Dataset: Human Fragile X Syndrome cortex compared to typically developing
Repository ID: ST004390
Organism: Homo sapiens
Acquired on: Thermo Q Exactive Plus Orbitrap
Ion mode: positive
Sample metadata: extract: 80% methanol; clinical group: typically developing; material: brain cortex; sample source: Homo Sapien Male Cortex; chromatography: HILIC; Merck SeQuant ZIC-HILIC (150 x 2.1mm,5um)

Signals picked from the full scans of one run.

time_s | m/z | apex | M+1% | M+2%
186 | 300.192 | 5.1e4 | - | -
188 | 188.176 | 1.0e5 | - | -
188 | 97.040 | 6.6e4 | - | -
188 | 145.134 | 5.8e4 | - | -
188 | 297.242 | 5.5e4 | - | -
188 | 147.080 | 5.4e4 | - | -
188 | 108.045 | 4.9e4 | - | -
188 | 137.025 | 4.1e4 | - | -
189 | 170.117 | 2.6e5 | - | -
189 | 259.107 | 1.2e5 | - | -
189 | 357.213 | 7.5e4 | - | -
189 | 155.070 | 7.4e4 | - | -
191 | 112.076 | 2.1e5 | - | -
191 | 148.097 | 2.0e5 | - | -
191 | 340.393 | 1.3e5 | - | -
191 | 176.092 | 1.0e5 | - | -
191 | 428.275 | 8.2e4 | - | -
191 | 225.121 | 5.5e4 | - | -
191 | 121.101 | 3.9e4 | - | -
191 | 186.185 | 3.8e4 | - | -
192 | 149.046 | 2.4e5 | - | -
192 | 205.064 | 2.2e5 | 22 | -
192 | 193.122 | 7.2e4 | - | -
192 | 131.089 | 6.3e4 | - | -
192 | 300.155 | 4.7e4 | - | -
192 | 200.128 | 4.7e4 | - | -
192 | 180.015 | 4.6e4 | - | -
192 | 95.050 | 4.5e4 | - | -
194 | 223.108 | 2.6e5 | - | -
194 | 281.149 | 9.6e4 | - | -
194 | 177.041 | 8.0e4 | - | -
194 | 190.071 | 4.5e4 | - | -
195 | 172.112 | 3.9e5 | - | -
195 | 168.069 | 3.0e5 | - | -
195 | 156.158 | 2.3e5 | - | -
195 | 278.038 | 2.3e5 | - | -
195 | 183.185 | 2.1e5 | - | -
195 | 73.077 | 1.8e5 | - | -
195 | 99.092 | 1.5e5 | - | -
195 | 188.092 | 9.8e4 | - | -
195 | 444.404 | 9.4e4 | - | -
195 | 188.107 | 6.8e4 | - | -
195 | 140.071 | 6.2e4 | - | -
195 | 217.107 | 5.3e4 | - | -
195 | 130.123 | 4.7e4 | - | -
195 | 161.092 | 4.6e4 | - | -
195 | 182.118 | 4.5e4 | - | -
195 | 404.142 | 4.4e4 | - | -
195 | 151.075 | 3.8e4 | - | -
195 | 163.054 | 3.8e4 | - | -
196 | 250.093 | 6.3e5 | 11 | -
196 | 105.954 | 3.0e5 | - | -
196 | 382.160 | 4.4e4 | - | -
196 | 185.092 | 4.3e4 | - | -
196 | 149.042 | 3.7e4 | - | -
196 | 121.065 | 3.4e4 | - | -
196 | 325.143 | 3.3e4 | - | -
198 | 122.072 | 3.8e4 | - | -
199 | 85.011 | 3.3e5 | - | -
199 | 131.016 | 2.0e5 | - | -
199 | 150.038 | 1.9e5 | - | -
199 | 190.053 | 4.9e4 | - | -
201 | 132.048 | 4.1e5 | - | -
201 | 102.038 | 2.3e5 | - | -
201 | 128.954 | 1.3e5 | - | -
201 | 191.164 | 7.4e4 | - | -
201 | 236.095 | 7.3e4 | - | -
201 | 99.044 | 7.1e4 | - | -
201 | 234.133 | 5.3e4 | - | -
201 | 115.054 | 3.8e4 | - | -
201 | 125.082 | 2.8e4 | - | -
202 | 142.123 | 1.2e5 | - | -
202 | 71.050 | 4.1e4 | - | -
204 | 92.037 | 4.6e5 | - | -
204 | 140.011 | 7.9e4 | - | -
204 | 173.081 | 6.0e4 | - | -
204 | 208.133 | 5.5e4 | - | -
204 | 173.038 | 5.1e4 | - | -
204 | 140.107 | 3.7e4 | - | -
205 | 244.154 | 2.3e5 | - | -
205 | 232.027 | 1.1e5 | - | -
205 | 256.300 | 5.3e4 | - | -
205 | 186.185 | 3.9e4 | - | -
205 | 196.133 | 3.7e4 | - | -
207 | 209.102 | 9.6e4 | - | -
207 | 144.927 | 7.3e4 | - | -
207 | 139.075 | 5.4e4 | - | -
207 | 187.144 | 4.5e4 | - | -
208 | 270.155 | 4.3e4 | - | -
210 | 105.954 | 4.6e5 | - | -
210 | 128.082 | 3.4e5 | - | -
210 | 127.123 | 1.0e5 | - | -
210 | 234.153 | 1.0e5 | - | -
210 | 316.284 | 7.9e4 | - | -
210 | 280.036 | 5.9e4 | - | -
210 | 195.076 | 5.1e4 | - | -
210 | 101.116 | 4.8e4 | - | -
210 | 138.128 | 4.1e4 | - | -
210 | 171.142 | 3.4e4 | - | -
211 | 119.086 | 4.9e5 | - | -
211 | 530.529 | 1.1e5 | - | -
211 | 423.130 | 1.0e5 | - | -
211 | 120.056 | 7.8e4 | - | -
211 | 210.112 | 5.7e4 | - | -
211 | 139.087 | 5.4e4 | - | -
211 | 180.067 | 4.3e4 | - | -
211 | 111.117 | 4.3e4 | - | -
211 | 218.211 | 3.6e4 | - | -
211 | 314.269 | 3.2e4 | - | -
211 | 137.096 | 3.0e4 | - | -
212 | 558.560 | 1.5e5 | - | -
212 | 221.095 | 7.4e4 | - | -
212 | 264.268 | 7.0e4 | - | -
212 | 118.091 | 4.6e4 | - | -
212 | 216.123 | 4.4e4 | - | -
212 | 290.269 | 4.4e4 | - | -
212 | 369.428 | 3.1e4 | - | -
214 | 134.081 | 5.1e5 | - | -
214 | 229.118 | 7.7e4 | - | -
214 | 256.129 | 4.7e4 | - | -
214 | 185.128 | 3.9e4 | - | -
215 | 103.956 | 3.2e5 | - | -
215 | 200.038 | 8.7e4 | - | -
215 | 93.041 | 3.9e4 | - | -
215 | 223.096 | 3.3e4 | - | -
217 | 146.027 | 4.8e5 | - | -
217 | 106.087 | 3.4e5 | - | -
217 | 253.118 | 1.3e5 | - | -
217 | 154.123 | 9.9e4 | - | -
218 | 154.061 | 2.1e5 | - | -
218 | 286.103 | 7.2e4 | - | -
220 | 303.145 | 8.1e4 | - | -
220 | 382.041 | 7.7e4 | - | -
220 | 206.117 | 5.1e4 | - | -
221 | 247.129 | 9.0e4 | - | -
221 | 118.091 | 4.3e4 | - | -
221 | 226.053 | 4.0e4 | - | -
221 | 229.235 | 3.7e4 | - | -
223 | 240.102 | 2.6e5 | - | -
223 | 409.271 | 1.7e5 | - | -
223 | 129.048 | 1.3e5 | - | -
223 | 290.074 | 1.1e5 | - | -
223 | 132.089 | 8.9e4 | - | -
223 | 212.084 | 8.5e4 | - | -
223 | 393.297 | 7.4e4 | - | -
223 | 85.029 | 7.0e4 | - | -
223 | 933.506 | 5.9e4 | - | -
223 | 236.028 | 5.1e4 | - | -
223 | 198.055 | 5.0e4 | - | -
223 | 85.051 | 4.7e4 | - | -
223 | 155.081 | 4.2e4 | - | -
223 | 225.196 | 4.1e4 | - | -
223 | 92.058 | 3.9e4 | - | -
223 | 155.107 | 3.7e4 | - | -
224 | 152.071 | 4.2e5 | - | -
224 | 416.373 | 2.9e5 | - | -
224 | 121.040 | 1.4e5 | - | -
224 | 212.103 | 1.3e5 | - | -
224 | 212.128 | 1.2e5 | - | -
224 | 273.070 | 1.0e5 | - | -
224 | 284.961 | 8.6e4 | - | -
224 | 120.045 | 6.3e4 | - | -
224 | 160.133 | 5.1e4 | - | -
224 | 366.212 | 3.7e4 | - | -
226 | 119.086 | 5.2e5 | - | -
226 | 112.087 | 1.9e5 | - | -
226 | 156.042 | 1.9e5 | - | -
226 | 73.077 | 1.6e5 | - | -
226 | 134.060 | 1.1e5 | - | -
226 | 180.102 | 1.0e5 | - | -
226 | 101.108 | 8.5e4 | - | -
226 | 194.048 | 7.9e4 | - | -
226 | 146.009 | 5.5e4 | - | -
226 | 165.139 | 5.2e4 | - | -
226 | 399.127 | 5.1e4 | - | -
226 | 151.087 | 4.2e4 | - | -
227 | 230.158 | 3.1e5 | - | -
227 | 114.128 | 2.7e5 | - | -
227 | 377.145 | 1.9e5 | - | -
227 | 283.103 | 1.2e5 | - | -
227 | 198.128 | 1.2e5 | - | -
227 | 255.131 | 8.1e4 | - | -
227 | 244.189 | 7.0e4 | - | -
227 | 209.107 | 6.9e4 | - | -
227 | 286.176 | 6.8e4 | - | -
227 | 128.143 | 6.0e4 | - | -
227 | 241.105 | 5.7e4 | - | -
227 | 255.105 | 4.7e4 | - | -
227 | 140.082 | 4.4e4 | - | -
227 | 166.123 | 3.8e4 | - | -
227 | 88.113 | 3.6e4 | - | -
228 | 230.248 | 4.7e5 | 18 | -
228 | 232.142 | 6.9e4 | - | -
228 | 251.053 | 5.1e4 | - | -
228 | 212.164 | 4.2e4 | - | -
230 | 284.197 | 1.8e5 | - | -
230 | 224.066 | 6.7e4 | - | -
230 | 222.112 | 4.5e4 | - | -
230 | 79.022 | 4.3e4 | - | -
231 | 272.078 | 2.6e5 | - | -
